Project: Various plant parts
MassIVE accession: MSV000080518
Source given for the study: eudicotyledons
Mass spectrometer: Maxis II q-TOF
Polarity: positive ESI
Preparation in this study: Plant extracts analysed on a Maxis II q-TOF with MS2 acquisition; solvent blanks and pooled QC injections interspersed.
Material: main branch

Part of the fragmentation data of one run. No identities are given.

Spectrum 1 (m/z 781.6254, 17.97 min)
297.0972 (100), 353.1598 (98), 336.1445 (57), 279.0863 (46), 595.4219 (34), 392.2070 (25), 409.2222 (21), 410.2188 (18), 522.3447 (16), 465.2850 (13), 483.2950 (11), 337.1466 (9), 235.0971 (8), 354.1583 (8), 707.5452 (8), 207.1012 (8), 290.1382 (6), 521.3419 (6), 246.1486 (5), 393.2124 (5), 634.4695 (4), 651.4870 (4)

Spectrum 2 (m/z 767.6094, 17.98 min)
322.1277 (100), 396.2022 (64), 508.3268 (61), 378.1891 (48), 340.1389 (29), 278.1391 (27), 323.1309 (20), 509.3312 (17), 620.4523 (16), 397.2039 (14), 452.2648 (13), 313.1790 (13), 379.1935 (11), 304.1183 (9), 279.1417 (8), 334.1998 (8), 610.4703 (7), 250.1430 (6), 564.3896 (6), 294.1364 (6), 621.4527 (6), 276.1217 (5)

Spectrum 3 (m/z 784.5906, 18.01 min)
353.1596 (100), 297.0970 (86), 279.0858 (43), 595.4229 (34), 354.1627 (22), 465.2852 (17), 409.2225 (17), 298.0997 (14), 596.4255 (13), 483.2959 (11), 336.1445 (11), 707.5453 (9), 207.1008 (6), 235.0964 (6), 280.0893 (6), 410.2216 (6), 261.0754 (5), 337.1471 (5), 466.2879 (5), 708.5475 (5), 392.2071 (4), 335.1489 (4)

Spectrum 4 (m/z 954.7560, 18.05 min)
774.6970 (100), 775.6987 (53), 756.6850 (24), 776.7023 (12), 757.6903 (11), 936.7565 (8), 937.7537 (4), 261.2168 (3), 278.2480 (3), 758.7011 (3), 406.1831 (2)

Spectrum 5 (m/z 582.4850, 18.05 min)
409.3817 (100), 410.3846 (28), 177.1631 (16), 191.1773 (15), 205.1914 (10), 203.1788 (9), 217.1939 (9), 137.1320 (7), 219.2095 (6), 95.0860 (6), 231.2090 (6), 229.1954 (6), 149.1315 (6), 123.1174 (5), 259.2426 (5), 109.1009 (5), 139.0747 (5), 135.1162 (4), 163.1478 (4), 411.3885 (4), 437.4149 (4), 245.2271 (4)

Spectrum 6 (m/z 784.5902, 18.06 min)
353.1591 (100), 297.0962 (98), 279.0854 (56), 595.4202 (41), 465.2842 (28), 409.2213 (24), 354.1618 (22), 298.0992 (16), 596.4238 (16), 483.2939 (12), 707.5449 (12), 336.1437 (10), 280.0889 (8), 410.2218 (8), 466.2864 (8), 261.0743 (7), 207.1012 (6), 651.4830 (6), 708.5486 (6), 235.0950 (5), 521.3456 (5), 337.1461 (5)

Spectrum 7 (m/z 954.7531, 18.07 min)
774.6953 (100), 775.7009 (51), 756.6848 (25), 776.7010 (12), 757.6888 (11), 936.7467 (7), 261.2191 (5), 758.6985 (4), 937.7441 (3), 407.1665 (3), 278.2455 (3), 279.2344 (3)

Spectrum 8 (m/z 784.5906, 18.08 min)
353.1585 (100), 297.0960 (95), 279.0851 (59), 595.4199 (40), 465.2835 (27), 409.2210 (24), 354.1614 (23), 596.4230 (16), 298.0984 (15), 707.5441 (12), 483.2931 (12), 336.1429 (11), 280.0878 (9), 466.2863 (8), 410.2220 (8), 651.4818 (7), 261.0744 (6), 708.5485 (6), 521.3451 (5), 207.1009 (5), 337.1471 (5), 233.0780 (5)

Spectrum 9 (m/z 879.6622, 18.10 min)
448.2321 (100), 392.1683 (70), 374.1569 (46), 690.4921 (42), 449.2344 (23), 504.2925 (21), 691.4955 (20), 879.6624 (19), 578.3670 (17), 560.3555 (17), 802.6190 (15), 393.1711 (15), 375.1607 (10), 803.6186 (7), 579.3641 (7), 561.3590 (7), 466.2455 (6), 505.2936 (5), 616.4189 (4), 450.2380 (4), 356.1451 (3), 746.5471 (3)

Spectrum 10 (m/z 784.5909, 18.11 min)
297.0954 (100), 353.1582 (96), 279.0848 (58), 595.4193 (37), 409.2209 (26), 465.2828 (26), 354.1602 (19), 707.5430 (17), 298.0983 (16), 596.4225 (15), 336.1419 (12), 483.2919 (11), 410.2216 (9), 280.0882 (8), 708.5472 (7), 466.2849 (7), 261.0737 (7), 651.4809 (6), 233.0792 (6), 521.3442 (5), 337.1460 (5), 335.1462 (5)

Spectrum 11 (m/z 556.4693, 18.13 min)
409.3820 (100), 410.3844 (32), 177.1622 (15), 191.1803 (10), 205.1932 (9), 229.1935 (8), 203.1783 (8), 259.2411 (6), 231.2073 (5), 217.1944 (5), 179.1785 (4), 411.3922 (4), 219.2096 (4), 189.1638 (3), 163.1460 (3), 137.1320 (3), 109.1022 (3), 95.0870 (3), 245.2221 (3), 123.1192 (3), 204.1832 (2), 285.2593 (2)

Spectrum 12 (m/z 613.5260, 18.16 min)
409.3833 (100), 279.1586 (51), 410.3866 (42), 353.2314 (16), 205.1953 (14), 191.1791 (13), 177.1629 (13), 137.1300 (12), 229.1919 (12), 149.1316 (11), 219.2095 (11), 203.1805 (10), 433.3015 (10), 205.1518 (10), 217.1950 (9), 109.0998 (8), 135.1163 (7), 411.3896 (7), 437.4111 (7), 297.1669 (6), 95.0879 (6), 231.2102 (5)

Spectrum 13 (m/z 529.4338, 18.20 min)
409.3818 (100), 410.3852 (33), 137.1319 (17), 121.0596 (17), 191.1804 (12), 219.2085 (9), 179.1761 (8), 109.1022 (8), 95.0850 (7), 411.3922 (7), 193.1910 (6), 229.2002 (6), 149.1324 (5), 285.2531 (5), 205.1926 (5), 123.1141 (4), 259.2448 (4), 217.1930 (4), 203.1790 (4), 177.1648 (4), 231.2073 (4), 163.1465 (3)

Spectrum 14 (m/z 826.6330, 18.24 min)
325.0904 (100), 307.0809 (31), 437.2161 (21), 679.4764 (19), 326.0933 (16), 567.3524 (14), 455.2272 (11), 343.0998 (8), 680.4783 (6), 279.0844 (6), 308.0811 (5), 263.0900 (5), 438.2170 (5), 568.3553 (4), 549.3411 (3), 235.0968 (3), 456.2288 (3), 261.0735 (2), 809.6121 (2), 681.4819 (2)

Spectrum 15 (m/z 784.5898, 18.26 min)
297.0954 (100), 353.1584 (59), 707.5434 (55), 279.0852 (45), 409.2198 (34), 595.4197 (32), 465.2832 (30), 708.5486 (20), 521.3505 (16), 298.0955 (16), 596.4254 (10), 483.2967 (10), 233.0776 (9), 251.0905 (9), 335.1473 (9), 410.2260 (9), 354.1592 (8), 466.2871 (6), 651.4806 (6), 391.2111 (6), 709.5518 (5), 577.4140 (5)

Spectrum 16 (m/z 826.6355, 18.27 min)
325.0905 (100), 307.0797 (26), 437.2152 (16), 326.0929 (16), 567.3519 (15), 679.4767 (15), 455.2261 (15), 343.1012 (13), 680.4797 (6), 308.0839 (5), 263.0906 (5), 279.0858 (5), 438.2191 (4), 568.3542 (4), 235.0942 (3), 456.2353 (3), 289.0688 (3), 261.0742 (3), 327.0945 (3), 549.3397 (2)

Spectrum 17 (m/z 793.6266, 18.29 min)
348.1433 (100), 404.2053 (41), 422.2152 (30), 534.3411 (26), 181.0475 (22), 349.1454 (19), 258.1478 (10), 535.3434 (9), 405.2080 (9), 646.4657 (9), 366.1532 (8), 478.2788 (7), 423.2208 (7), 590.4059 (6), 304.1514 (6), 302.1366 (5), 647.4680 (4), 460.2663 (4), 330.1333 (4), 256.1317 (3), 479.2827 (3), 776.5981 (2)

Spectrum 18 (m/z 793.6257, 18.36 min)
348.1421 (100), 404.2055 (41), 422.2157 (37), 534.3419 (30), 181.0485 (21), 349.1460 (19), 366.1524 (11), 258.1464 (11), 405.2079 (10), 535.3441 (10), 646.4665 (9), 302.1363 (8), 423.2176 (8), 478.2790 (7), 590.4026 (6), 304.1515 (6), 460.2654 (5), 776.6039 (5), 330.1327 (4), 647.4681 (4), 256.1303 (3), 793.6282 (2)

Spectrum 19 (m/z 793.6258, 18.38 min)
348.1429 (100), 422.2160 (37), 404.2047 (36), 534.3415 (28), 349.1458 (21), 181.0484 (17), 366.1534 (13), 646.4691 (11), 535.3433 (10), 478.2762 (10), 423.2189 (9), 590.4015 (9), 258.1463 (8), 405.2085 (8), 302.1371 (6), 304.1513 (5), 330.1294 (5), 460.2682 (5), 591.4070 (4), 776.5982 (4), 702.5278 (3), 647.4714 (3)

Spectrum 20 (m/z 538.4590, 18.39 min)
536.5762 (100), 299.3033 (27), 282.2776 (17), 281.2942 (15), 300.3062 (7), 409.3783 (5), 109.1006 (5), 283.2779 (4), 217.1902 (4), 149.1348 (3), 191.1768 (3), 410.3814 (3), 137.1319 (3), 189.1606 (3), 259.2413 (3), 203.1775 (3), 121.1010 (2), 257.2232 (2), 135.1181 (2), 271.2430 (2)

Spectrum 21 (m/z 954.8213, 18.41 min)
409.3828 (100), 410.3859 (32), 486.4303 (25), 469.4038 (23), 229.1936 (11), 487.4336 (8), 219.2090 (8), 191.1785 (7), 470.4065 (7), 205.1936 (4), 203.1784 (4), 217.1931 (4), 411.3884 (4), 189.1639 (3), 78.0569 (3), 179.1781 (2)

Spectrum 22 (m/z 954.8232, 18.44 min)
409.3836 (100), 410.3864 (29), 469.4045 (23), 486.4310 (21), 229.1940 (10), 470.4076 (7), 219.2097 (7), 191.1785 (7), 487.4343 (7), 205.1942 (4), 203.1781 (4), 411.3880 (4), 217.1939 (3), 179.1783 (2), 78.0574 (2), 177.1627 (2)

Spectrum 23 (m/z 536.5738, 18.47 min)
536.5775 (100), 409.3817 (11), 299.3063 (11), 281.2921 (6), 282.2811 (5), 410.3825 (2), 229.1952 (2), 300.3132 (2), 149.1302 (1), 137.1332 (1), 205.1979 (1), 123.1157 (1), 501.4998 (1), 151.1479 (1), 191.1807 (1), 163.1453 (1), 109.1029 (1), 283.2867 (1), 177.1614 (1), 517.4962 (1), 203.1755 (1), 233.2269 (1)

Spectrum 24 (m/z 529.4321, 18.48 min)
409.3827 (100), 410.3844 (50), 469.4030 (30), 219.2102 (25), 191.1786 (23), 470.4082 (19), 177.1624 (14), 205.1943 (10), 411.3898 (9), 121.0610 (7), 203.1807 (7), 109.1004 (6), 486.4333 (5), 487.4316 (5), 231.2110 (5), 217.1957 (5), 123.1181 (5), 149.1321 (5), 137.1310 (4), 220.2125 (4), 471.4090 (4), 192.1819 (4)

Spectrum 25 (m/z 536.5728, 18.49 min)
536.5771 (100), 409.3817 (28), 299.3049 (8), 410.3854 (5), 229.1951 (5), 281.2946 (5), 189.1599 (2), 205.1929 (2), 282.2803 (2), 137.1311 (2), 179.1773 (2), 217.1940 (2), 191.1794 (1), 299.3456 (1), 109.1009 (1), 149.1328 (1), 300.3127 (1), 203.1753 (1), 163.1455 (1), 81.0763 (1), 501.5036 (1), 177.1636 (1)

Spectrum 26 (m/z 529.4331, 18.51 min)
409.3820 (100), 410.3861 (42), 469.4037 (32), 191.1784 (24), 219.2103 (20), 470.4069 (19), 177.1625 (16), 205.1948 (11), 121.0602 (10), 109.1012 (8), 411.3879 (7), 149.1311 (6), 259.2407 (5), 192.1802 (5), 203.1787 (5), 486.4312 (5), 231.2093 (4), 471.4083 (4), 95.0876 (4), 217.1948 (4), 220.2119 (4), 163.1465 (4)

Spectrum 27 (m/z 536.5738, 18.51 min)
536.5763 (100), 409.3823 (92), 410.3865 (16), 229.1942 (16), 299.3041 (13), 203.1781 (7), 191.1782 (7), 189.1621 (6), 205.1947 (6), 281.2948 (4), 179.1786 (4), 109.1026 (4), 282.2786 (4), 177.1637 (4), 137.1327 (4), 95.0863 (4), 217.1942 (4), 231.2085 (3), 259.2384 (3), 123.1178 (3), 149.1305 (3), 163.1472 (2)

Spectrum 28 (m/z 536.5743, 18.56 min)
409.3832 (100), 536.5762 (96), 299.3058 (20), 410.3840 (20), 177.1626 (15), 281.2943 (14), 282.2823 (10), 123.1177 (8), 191.1791 (8), 483.4926 (7), 300.3097 (6), 501.5021 (6), 205.1958 (6), 137.1313 (6), 95.0868 (5), 149.1329 (5), 229.1953 (5), 217.1960 (4), 502.5060 (4), 259.2397 (4), 135.1160 (4), 484.4970 (4)

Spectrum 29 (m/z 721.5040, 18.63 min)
721.5053 (100), 663.4527 (51), 664.4550 (13), 607.3890 (10), 168.0380 (10), 409.3792 (6), 146.0553 (3), 551.3270 (3), 608.3981 (2), 205.1924 (2), 149.1309 (2), 191.1776 (2), 203.1774 (2), 121.0983 (2), 423.4007 (2), 151.0121 (1), 109.1026 (1)

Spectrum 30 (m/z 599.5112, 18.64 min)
409.3818 (100), 410.3842 (36), 259.2386 (21), 137.1306 (20), 95.0865 (20), 191.1781 (17), 109.1012 (15), 203.1773 (9), 271.2405 (9), 151.1478 (8), 219.2090 (8), 149.1320 (8), 217.1920 (7), 163.1469 (7), 135.1163 (7), 177.1643 (7), 123.1162 (6), 411.3888 (6), 205.1950 (6), 193.1940 (6), 257.2223 (5), 191.1393 (4)

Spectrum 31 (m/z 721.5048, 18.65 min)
721.5060 (100), 663.4538 (52), 664.4554 (16), 607.3912 (11), 551.3278 (3), 608.3914 (3), 409.3836 (2), 495.2617 (1)

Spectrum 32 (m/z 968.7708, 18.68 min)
788.7123 (100), 789.7156 (57), 770.7009 (29), 771.7059 (15), 790.7175 (14), 950.7657 (6), 261.2201 (5), 951.7653 (4), 772.7094 (4), 278.2448 (4), 806.7585 (3), 279.2308 (3), 296.2557 (2)

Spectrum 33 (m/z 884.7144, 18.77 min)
722.6656 (100), 723.6683 (50), 724.6716 (11), 704.6556 (9), 884.7172 (9), 705.6578 (3), 280.2612 (3), 494.5655 (2)

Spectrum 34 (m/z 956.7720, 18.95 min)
776.7128 (100), 777.7162 (55), 758.7009 (23), 778.7164 (15), 759.7064 (11), 938.7626 (9), 379.1016 (8), 278.2471 (4), 453.1749 (4), 261.2196 (4), 939.7582 (4), 760.7095 (3), 397.1111 (3), 954.7034 (2), 380.1030 (2), 779.7227 (2)

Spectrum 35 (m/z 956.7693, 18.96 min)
776.7123 (100), 777.7145 (54), 758.7017 (24), 778.7197 (13), 759.7029 (12), 938.7662 (6), 379.1024 (5), 939.7704 (4), 278.2464 (4), 261.2210 (3), 760.7123 (2), 453.1727 (2)

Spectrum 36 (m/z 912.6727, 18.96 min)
481.2421 (100), 351.1064 (100), 425.1795 (78), 407.1697 (76), 537.3043 (67), 723.5025 (53), 593.3674 (40), 482.2447 (31), 835.6298 (27), 408.1694 (26), 311.1099 (24), 538.3098 (23), 464.2263 (21), 426.1828 (20), 724.5082 (20), 912.6700 (18), 352.1089 (18), 649.4276 (16), 594.3718 (13), 465.2329 (12), 369.1163 (12), 836.6281 (12)

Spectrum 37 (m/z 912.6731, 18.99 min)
481.2425 (100), 351.1060 (99), 425.1800 (87), 407.1685 (83), 537.3041 (67), 723.5009 (59), 593.3666 (41), 835.6271 (32), 408.1704 (28), 482.2465 (26), 311.1118 (25), 724.5062 (22), 538.3101 (21), 352.1086 (18), 836.6316 (17), 426.1830 (16), 912.6739 (16), 649.4342 (15), 464.2269 (14), 594.3706 (13), 611.3774 (12), 333.0932 (10)

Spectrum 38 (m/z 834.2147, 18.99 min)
239.0929 (100), 711.1135 (49), 167.0547 (47), 727.1401 (44), 221.0824 (40), 712.1119 (39), 817.1951 (37), 623.0410 (34), 149.0435 (33), 799.1799 (29), 818.1971 (29), 728.1477 (27), 489.0511 (22), 355.0695 (21), 240.0958 (21), 800.1769 (21), 299.0631 (20), 713.1091 (20), 624.0423 (18), 697.0572 (17), 415.0363 (17), 534.9702 (15)

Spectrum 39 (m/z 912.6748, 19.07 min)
748.6802 (100), 749.6840 (66), 481.2426 (51), 351.1051 (46), 407.1685 (39), 537.3068 (38), 723.5040 (38), 425.1810 (33), 593.3690 (25), 835.6262 (25), 311.1125 (22), 750.6834 (21), 724.5062 (16), 649.4316 (14), 482.2476 (13), 912.6759 (12), 836.6346 (12), 730.6699 (11), 309.0953 (10), 538.3082 (10), 408.1705 (10), 553.3700 (9)

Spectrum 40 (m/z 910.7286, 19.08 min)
748.6807 (100), 749.6844 (53), 351.1054 (21), 481.2436 (19), 537.3027 (19), 723.5038 (17), 407.1693 (14), 366.1533 (14), 750.6898 (13), 425.1788 (12), 835.6292 (10), 593.3660 (10), 730.6696 (9), 464.2270 (9), 910.7277 (8), 408.1666 (6), 724.5079 (5), 478.2766 (5), 731.6730 (4), 309.0972 (4), 650.4277 (4), 369.1177 (4)

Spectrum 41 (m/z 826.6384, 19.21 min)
381.1537 (100), 325.0910 (33), 307.0800 (30), 567.3535 (29), 437.2159 (28), 382.1571 (19), 455.2281 (12), 679.4780 (12), 623.4182 (10), 568.3544 (9), 263.0894 (9), 438.2148 (7), 493.2811 (7), 666.6381 (6), 511.2922 (6), 285.0950 (6), 279.0862 (6), 283.0801 (6), 326.0943 (5), 308.0817 (5), 624.4180 (4), 680.4789 (4)

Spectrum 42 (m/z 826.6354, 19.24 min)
381.1541 (100), 325.0913 (42), 307.0800 (37), 437.2155 (31), 567.3530 (29), 382.1584 (22), 679.4789 (13), 455.2281 (13), 623.4163 (12), 263.0901 (10), 493.2788 (10), 568.3569 (9), 279.0846 (8), 285.0963 (7), 326.0959 (7), 438.2231 (6), 511.2900 (6), 283.0813 (6), 666.6426 (5), 308.0843 (5), 680.4793 (5), 267.0844 (4)

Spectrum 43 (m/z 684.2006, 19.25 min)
429.0882 (100), 355.0683 (53), 684.2032 (46), 430.0882 (40), 239.0932 (36), 359.0286 (27), 431.0854 (21), 299.0603 (21), 356.0692 (18), 225.0409 (13), 407.3661 (10), 295.0999 (9), 167.0548 (9), 221.0829 (9), 357.0672 (8), 360.0282 (8), 149.0447 (7), 425.3771 (7), 217.1937 (7), 191.1779 (7), 240.0970 (7), 223.0637 (6)

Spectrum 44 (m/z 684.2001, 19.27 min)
429.0886 (100), 355.0691 (52), 684.2021 (49), 430.0894 (41), 239.0934 (34), 359.0275 (31), 431.0872 (21), 356.0697 (16), 299.0599 (13), 225.0414 (13), 221.0825 (12), 295.1011 (11), 167.0550 (10), 357.0653 (9), 360.0276 (8), 240.0938 (6), 73.0486 (6), 149.0447 (5), 313.1128 (5), 341.0180 (4), 361.0256 (4), 91.0586 (4)

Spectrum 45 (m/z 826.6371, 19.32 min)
381.1533 (100), 325.0905 (45), 567.3524 (33), 307.0800 (30), 437.2153 (27), 382.1561 (20), 285.0952 (20), 623.4149 (17), 679.4764 (16), 455.2270 (13), 493.2784 (12), 568.3560 (11), 511.2887 (9), 263.0901 (8), 279.0849 (7), 326.0941 (7), 680.4799 (7), 438.2192 (7), 735.5380 (6), 397.2227 (6), 624.4183 (6), 809.6121 (5)

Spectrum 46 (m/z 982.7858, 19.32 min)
802.7273 (100), 803.7311 (53), 784.7170 (30), 785.7209 (13), 804.7317 (11), 261.2185 (6), 278.2477 (6), 279.2327 (4), 964.7905 (4), 786.7251 (4), 965.7809 (3), 296.2579 (3), 243.2146 (2), 109.1023 (2)

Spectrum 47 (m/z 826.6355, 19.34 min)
381.1535 (100), 325.0902 (51), 567.3515 (35), 307.0798 (32), 437.2163 (27), 382.1569 (21), 623.4149 (20), 285.0959 (20), 679.4766 (18), 455.2270 (16), 493.2778 (13), 568.3569 (12), 511.2896 (10), 326.0927 (8), 263.0901 (8), 735.5398 (7), 680.4802 (7), 624.4191 (7), 438.2195 (7), 279.0853 (6), 809.6107 (6), 397.2207 (6)

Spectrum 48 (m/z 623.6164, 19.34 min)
409.3812 (100), 191.1761 (47), 565.5621 (45), 149.1315 (20), 109.0997 (20), 622.0257 (18), 231.2150 (18), 299.3023 (18), 213.1817 (18), 410.3934 (15), 175.1462 (15), 566.5681 (15), 123.1192 (14), 137.1311 (13), 95.0849 (12), 181.0842 (11), 177.1641 (9), 310.3090 (8), 339.2850 (8), 409.4568 (8), 133.0932 (8), 150.1378 (8)

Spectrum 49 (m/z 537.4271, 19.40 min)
191.1787 (100), 425.3759 (89), 409.3803 (61), 426.3775 (33), 217.1935 (22), 192.1811 (17), 410.3848 (16), 203.1776 (15), 537.4297 (11), 177.1641 (10), 189.1627 (10), 299.3006 (10), 205.1938 (9), 95.0848 (8), 281.2976 (8), 282.2787 (8), 133.1036 (7), 235.2022 (7), 149.1285 (7), 109.1021 (7), 231.2108 (7), 163.1466 (6)

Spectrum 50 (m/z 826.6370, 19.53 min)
381.1525 (100), 325.0905 (81), 307.0813 (31), 623.4158 (30), 567.3513 (27), 382.1573 (25), 511.2897 (24), 437.2161 (23), 679.4742 (22), 735.5397 (16), 493.2771 (15), 399.1611 (13), 326.0945 (11), 455.2259 (10), 624.4194 (10), 568.3560 (9), 736.5396 (9), 512.2908 (8), 283.0782 (7), 279.0865 (7), 680.4776 (7), 235.0938 (6)

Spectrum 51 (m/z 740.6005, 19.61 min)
257.0645 (100), 239.0540 (62), 369.1899 (45), 481.3147 (25), 258.0676 (12), 241.0674 (9), 593.4402 (9), 370.1922 (9), 221.0434 (8), 240.0581 (8), 259.0773 (7), 482.3188 (7), 149.0580 (6), 177.0532 (5), 594.4451 (3), 351.1774 (3), 483.3258 (3), 723.5753 (3), 371.2030 (3), 195.0668 (3)

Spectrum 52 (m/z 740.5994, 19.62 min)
257.0651 (100), 239.0545 (68), 369.1899 (46), 481.3159 (27), 258.0670 (13), 593.4406 (13), 370.1919 (10), 240.0573 (8), 241.0693 (8), 221.0442 (8), 482.3181 (7), 149.0601 (7), 259.0790 (7), 177.0554 (5), 594.4442 (5), 723.5800 (5), 351.1793 (4), 371.2008 (3), 195.0650 (3), 483.3295 (3)

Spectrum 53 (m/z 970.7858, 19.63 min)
790.7295 (100), 791.7322 (55), 772.7190 (27), 792.7354 (14), 773.7238 (12), 261.2203 (5), 278.2486 (5), 952.7790 (5), 774.7234 (3), 279.2323 (3), 243.2097 (3), 953.7863 (2), 260.2354 (2), 296.2578 (2)

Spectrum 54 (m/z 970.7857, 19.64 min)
790.7298 (100), 791.7326 (55), 772.7193 (28), 773.7219 (13), 792.7346 (13), 952.7831 (7), 261.2204 (5), 278.2474 (4), 953.7880 (4), 279.2330 (3), 774.7242 (3), 243.2092 (2), 296.2579 (2)

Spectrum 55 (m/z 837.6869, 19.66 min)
336.1439 (100), 297.0961 (92), 279.0855 (39), 409.2209 (39), 578.4075 (27), 466.2788 (26), 651.4833 (26), 354.1544 (25), 337.1475 (22), 521.3474 (11), 579.4109 (9), 448.2682 (8), 690.5303 (7), 467.2823 (6), 290.1382 (6), 235.0961 (5), 246.1474 (5), 334.1277 (5), 355.1562 (5), 169.0492 (5), 820.6663 (4), 318.1319 (4)

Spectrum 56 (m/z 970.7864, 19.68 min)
790.7307 (100), 791.7327 (42), 772.7181 (21), 773.7231 (11), 792.7350 (10), 952.7813 (5), 261.2204 (4), 278.2471 (4), 953.7837 (3), 774.7263 (2)

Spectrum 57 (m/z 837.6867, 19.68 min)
297.0959 (100), 336.1437 (67), 409.2216 (37), 279.0856 (33), 651.4811 (22), 466.2794 (18), 578.4045 (16), 354.1534 (15), 337.1464 (12), 521.3466 (11), 539.3567 (6), 235.0947 (6), 579.4061 (6), 690.5288 (5), 448.2675 (5), 763.6070 (5), 467.2814 (5), 290.1356 (5), 246.1471 (4), 207.1010 (4), 334.1289 (4), 298.0994 (3)

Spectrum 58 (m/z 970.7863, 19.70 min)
790.7306 (100), 791.7331 (44), 772.7180 (19), 773.7207 (10), 792.7342 (9), 952.7807 (4), 261.2212 (3), 953.7838 (3), 278.2471 (3), 774.7228 (2)

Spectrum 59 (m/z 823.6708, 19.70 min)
322.1274 (100), 340.1381 (58), 452.2639 (42), 564.3896 (32), 278.1371 (23), 323.1320 (19), 453.2666 (10), 341.1419 (9), 565.3898 (9), 676.5131 (8), 610.4670 (8), 250.1422 (5), 276.1210 (4), 304.1187 (4), 279.1402 (3), 434.2522 (3), 480.3315 (2), 806.6483 (2), 677.5167 (2), 113.1320 (2), 452.3360 (2), 232.1303 (2)

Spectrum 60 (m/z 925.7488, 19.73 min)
762.6977 (100), 763.7007 (58), 323.1110 (37), 764.7043 (18), 744.6857 (12), 745.6860 (6), 280.2615 (6), 565.3751 (6), 495.2566 (6), 324.1170 (6), 737.5222 (4), 453.2443 (4), 305.0994 (4), 435.2348 (4), 383.1332 (3), 262.2514 (3), 925.7500 (3), 765.7097 (3), 849.6399 (3), 298.2726 (2), 263.2347 (2), 341.1229 (2)

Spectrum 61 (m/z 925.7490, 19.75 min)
762.6974 (100), 763.7000 (58), 323.1120 (28), 764.7059 (16), 744.6852 (12), 280.2621 (7), 745.6879 (6), 565.3738 (5), 435.2387 (4), 324.1152 (4), 495.2569 (4), 765.7078 (3), 737.5256 (3), 305.1013 (3), 453.2486 (3), 925.7461 (3), 380.1688 (3), 262.2510 (2), 298.2781 (2)

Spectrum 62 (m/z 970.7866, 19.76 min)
790.7300 (100), 791.7317 (50), 772.7184 (27), 773.7213 (14), 792.7350 (12), 261.2198 (6), 952.7816 (5), 278.2470 (5), 953.7828 (3), 296.2574 (3), 279.2321 (3), 774.7246 (2), 243.2090 (2)

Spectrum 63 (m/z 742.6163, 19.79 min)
241.0699 (100), 259.0801 (46), 371.2048 (35), 483.3313 (29), 242.0724 (13), 484.3346 (8), 595.4562 (8), 169.0486 (8), 372.2082 (7), 197.0798 (7), 257.0639 (6), 260.0824 (6), 223.0592 (6), 369.1902 (5), 195.0642 (5), 239.0535 (5), 481.3169 (4), 113.1326 (4), 221.0431 (4), 725.5914 (3), 596.4603 (3), 593.4436 (3)
